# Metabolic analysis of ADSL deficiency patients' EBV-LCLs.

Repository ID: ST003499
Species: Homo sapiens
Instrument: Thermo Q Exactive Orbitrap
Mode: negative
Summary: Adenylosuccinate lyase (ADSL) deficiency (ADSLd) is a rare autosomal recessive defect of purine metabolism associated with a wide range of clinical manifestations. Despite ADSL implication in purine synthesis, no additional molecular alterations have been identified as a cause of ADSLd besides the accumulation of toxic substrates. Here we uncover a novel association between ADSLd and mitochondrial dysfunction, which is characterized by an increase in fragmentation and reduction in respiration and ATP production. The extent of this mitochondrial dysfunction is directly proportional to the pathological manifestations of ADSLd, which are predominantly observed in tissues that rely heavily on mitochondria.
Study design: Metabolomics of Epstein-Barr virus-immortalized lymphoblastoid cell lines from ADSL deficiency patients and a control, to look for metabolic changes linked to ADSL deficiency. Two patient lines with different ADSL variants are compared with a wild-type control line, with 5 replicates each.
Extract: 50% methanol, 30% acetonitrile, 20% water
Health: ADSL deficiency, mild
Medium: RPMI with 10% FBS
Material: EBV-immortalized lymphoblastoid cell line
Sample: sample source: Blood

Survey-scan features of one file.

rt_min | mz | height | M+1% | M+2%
2.52 | 169.066 | 9.3e4 | - | -
2.52 | 325.156 | 8.7e4 | - | -
2.52 | 146.926 | 8.0e4 | - | -
2.52 | 349.166 | 7.1e4 | - | -
2.52 | 139.976 | 7.0e4 | - | -
2.52 | 208.098 | 6.9e4 | - | -
2.52 | 768.553 | 5.1e4 | - | -
2.52 | 200.174 | 4.8e4 | - | -
2.54 | 129.019 | 6.0e5 | - | -
2.54 | 141.067 | 5.4e5 | - | -
2.54 | 214.833 | 4.6e5 | 13 | 35
2.54 | 116.935 | 4.5e5 | - | -
2.54 | 212.835 | 3.8e5 | - | -
2.54 | 248.080 | 3.2e5 | - | -
2.54 | 242.176 | 2.5e5 | - | -
2.54 | 164.083 | 2.4e5 | - | -
2.54 | 307.167 | 2.3e5 | - | -
2.54 | 152.072 | 2.0e5 | - | -
2.54 | 110.000 | 1.8e5 | - | -
2.54 | 277.145 | 1.4e5 | - | -
2.54 | 330.172 | 1.3e5 | - | -
2.54 | 386.183 | 1.2e5 | - | -
2.54 | 135.971 | 1.1e5 | - | -
2.54 | 149.061 | 1.0e5 | - | -
2.54 | 210.114 | 8.4e4 | - | -
2.54 | 193.087 | 7.9e4 | - | -
2.54 | 267.160 | 7.3e4 | - | -
2.54 | 411.090 | 7.2e4 | - | -
2.54 | 295.228 | 5.1e4 | - | -
2.56 | 238.109 | 5.4e5 | 11 | -
2.56 | 202.109 | 5.3e5 | - | -
2.56 | 73.030 | 5.3e5 | - | -
2.56 | 171.066 | 5.1e5 | - | -
2.56 | 556.326 | 4.9e5 | - | -
2.56 | 480.310 | 4.7e5 | - | -
2.56 | 241.073 | 4.4e5 | - | -
2.56 | 213.078 | 4.1e5 | - | -
2.56 | 93.009 | 3.3e5 | - | -
2.56 | 260.129 | 3.1e5 | - | -
2.56 | 436.284 | 3.1e5 | - | -
2.56 | 155.071 | 3.0e5 | - | -
2.56 | 584.358 | 2.9e5 | - | -
2.56 | 125.900 | 2.9e5 | - | -
2.56 | 194.869 | 2.7e5 | - | -
2.56 | 223.109 | 2.6e5 | - | -
2.56 | 227.093 | 2.3e5 | - | -
2.56 | 397.199 | 2.1e5 | - | -
2.56 | 464.315 | 2.0e5 | - | -
2.56 | 269.103 | 1.9e5 | - | -
2.56 | 131.071 | 1.9e5 | - | -
2.56 | 199.098 | 1.8e5 | - | -
2.56 | 110.025 | 1.8e5 | - | -
2.56 | 183.077 | 1.6e5 | - | -
2.56 | 193.050 | 1.6e5 | - | -
2.56 | 225.077 | 1.6e5 | - | -
2.56 | 197.082 | 1.5e5 | - | -
2.56 | 271.119 | 1.4e5 | - | -
2.56 | 152.986 | 1.4e5 | - | -
2.56 | 283.155 | 1.4e5 | - | -
2.56 | 281.140 | 1.4e5 | - | -
2.56 | 283.119 | 1.3e5 | - | -
2.56 | 241.108 | 1.3e5 | - | -
2.56 | 295.119 | 1.3e5 | - | -
2.56 | 239.093 | 1.2e5 | - | -
2.56 | 267.124 | 1.2e5 | - | -
2.56 | 297.135 | 1.2e5 | - | -
2.56 | 313.130 | 1.2e5 | - | -
2.56 | 259.082 | 1.2e5 | - | -
2.56 | 196.098 | 1.1e5 | - | -
2.56 | 287.114 | 1.1e5 | - | -
2.56 | 153.056 | 1.1e5 | - | -
2.56 | 258.114 | 1.1e5 | - | -
2.56 | 252.136 | 1.1e5 | - | -
2.56 | 325.130 | 1.1e5 | - | -
2.56 | 269.140 | 1.0e5 | - | -
2.56 | 299.150 | 1.0e5 | - | -
2.56 | 238.122 | 9.1e4 | - | -
2.56 | 337.130 | 9.0e4 | - | -
2.56 | 259.119 | 8.9e4 | - | -
2.56 | 183.103 | 8.8e4 | - | -
2.56 | 285.135 | 8.7e4 | - | -
2.56 | 311.114 | 8.6e4 | - | -
2.56 | 335.151 | 8.6e4 | - | -
2.56 | 337.166 | 8.4e4 | - | -
2.56 | 223.798 | 8.4e4 | - | -
2.56 | 255.124 | 8.0e4 | - | -
2.56 | 254.104 | 8.0e4 | - | -
2.56 | 347.150 | 7.9e4 | - | -
2.56 | 241.145 | 7.9e4 | - | -
2.56 | 328.156 | 7.7e4 | - | -
2.56 | 181.087 | 7.7e4 | - | -
2.56 | 279.124 | 7.6e4 | - | -
2.56 | 311.150 | 7.0e4 | - | -
2.56 | 225.113 | 6.4e4 | - | -
2.56 | 86.000 | 5.3e4 | - | -
2.58 | 157.051 | 6.1e5 | - | -
2.58 | 143.071 | 5.9e5 | - | -
2.58 | 117.056 | 5.6e5 | - | -
2.58 | 599.321 | 5.3e5 | - | -
2.58 | 187.061 | 5.1e5 | - | -
2.58 | 99.056 | 5.0e5 | - | -
2.58 | 231.087 | 4.6e5 | - | -
2.58 | 199.061 | 4.5e5 | - | -
2.58 | 123.056 | 4.1e5 | - | -
2.58 | 127.040 | 4.1e5 | - | -
2.58 | 143.035 | 4.0e5 | - | -
2.58 | 156.067 | 4.0e5 | - | -
2.58 | 145.051 | 3.7e5 | - | -
2.58 | 245.103 | 3.6e5 | - | -
2.58 | 215.093 | 3.4e5 | - | -
2.58 | 188.093 | 3.3e5 | - | -
2.58 | 201.077 | 3.2e5 | - | -
2.58 | 226.109 | 3.2e5 | - | -
2.58 | 158.082 | 3.1e5 | - | -
2.58 | 170.082 | 2.9e5 | - | -
2.58 | 159.066 | 2.8e5 | - | -
2.58 | 233.103 | 2.7e5 | - | -
2.58 | 227.104 | 2.6e5 | - | -
2.58 | 196.867 | 2.6e5 | - | -
2.58 | 99.045 | 2.6e5 | - | -
2.58 | 132.868 | 2.6e5 | - | -
2.58 | 185.046 | 2.5e5 | - | -
2.58 | 243.087 | 2.5e5 | - | -
2.58 | 146.908 | 2.5e5 | - | -
2.58 | 140.072 | 2.4e5 | - | -
2.58 | 131.035 | 2.4e5 | - | -
2.58 | 217.072 | 2.3e5 | - | -
2.58 | 99.009 | 2.2e5 | - | -
2.58 | 229.072 | 2.2e5 | - | -
2.58 | 133.087 | 2.2e5 | - | -
2.58 | 184.061 | 2.1e5 | - | -
2.58 | 155.035 | 2.1e5 | - | -
2.58 | 247.119 | 2.0e5 | - | -
2.58 | 113.061 | 1.9e5 | - | -
2.58 | 211.061 | 1.9e5 | - | -
2.58 | 203.056 | 1.8e5 | - | -
2.58 | 159.030 | 1.8e5 | - | -
2.58 | 226.552 | 1.7e5 | - | -
2.58 | 169.051 | 1.6e5 | - | -
2.58 | 111.045 | 1.6e5 | - | -
2.58 | 187.098 | 1.6e5 | - | -
2.58 | 257.103 | 1.6e5 | - | -
2.58 | 229.109 | 1.5e5 | - | -
2.58 | 189.077 | 1.5e5 | - | -
2.58 | 172.040 | 1.4e5 | - | -
2.58 | 224.093 | 1.4e5 | - | -
2.58 | 219.088 | 1.4e5 | - | -
2.58 | 165.056 | 1.4e5 | - | -
2.58 | 186.077 | 1.4e5 | - | -
2.58 | 161.082 | 1.4e5 | - | -
2.58 | 299.114 | 1.4e5 | - | -
2.58 | 261.098 | 1.3e5 | - | -
2.58 | 215.056 | 1.3e5 | - | -
2.58 | 154.051 | 1.3e5 | - | -
2.58 | 125.061 | 1.3e5 | - | -
2.58 | 301.130 | 1.3e5 | - | -
2.58 | 255.088 | 1.2e5 | - | -
2.58 | 147.066 | 1.2e5 | - | -
2.58 | 159.103 | 1.2e5 | - | -
2.58 | 223.028 | 1.2e5 | - | -
2.58 | 198.077 | 1.1e5 | - | -
2.58 | 203.093 | 1.1e5 | - | -
2.58 | 122.072 | 1.1e5 | - | -
2.58 | 167.071 | 1.1e5 | - | -
2.58 | 109.030 | 1.1e5 | - | -
2.58 | 315.145 | 1.1e5 | - | -
2.58 | 211.098 | 1.0e5 | - | -
2.58 | 141.056 | 1.0e5 | - | -
2.58 | 154.943 | 1.0e5 | - | -
2.58 | 253.108 | 1.0e5 | - | -
2.58 | 247.083 | 9.9e4 | - | -
2.58 | 344.151 | 9.5e4 | - | -
2.58 | 285.098 | 9.2e4 | - | -
2.58 | 300.120 | 9.2e4 | - | -
2.58 | 245.067 | 9.0e4 | - | -
2.58 | 209.046 | 9.0e4 | - | -
2.58 | 139.040 | 9.0e4 | - | -
2.58 | 316.140 | 8.9e4 | - | -
2.58 | 209.082 | 8.4e4 | - | -
2.58 | 171.031 | 8.4e4 | - | -
2.58 | 183.066 | 8.3e4 | - | -
2.58 | 201.113 | 8.3e4 | - | -
2.58 | 244.119 | 8.1e4 | - | -
2.58 | 227.129 | 8.1e4 | - | -
2.58 | 125.024 | 7.9e4 | - | -
2.58 | 309.135 | 7.8e4 | - | -
2.58 | 188.035 | 7.6e4 | - | -
2.58 | 196.062 | 7.1e4 | - | -
2.58 | 140.035 | 6.9e4 | - | -
2.58 | 127.051 | 6.7e4 | - | -
2.58 | 179.071 | 6.6e4 | - | -
2.58 | 167.035 | 6.6e4 | - | -
2.58 | 315.058 | 6.2e4 | - | -
2.58 | 197.093 | 5.7e4 | - | -
2.58 | 115.921 | 5.2e4 | - | -
2.60 | 115.040 | 5.7e5 | - | -
2.60 | 133.992 | 4.4e5 | - | -
2.60 | 177.023 | 2.7e5 | - | -
2.60 | 103.040 | 2.6e5 | - | -
2.60 | 481.248 | 2.4e5 | 41 | -
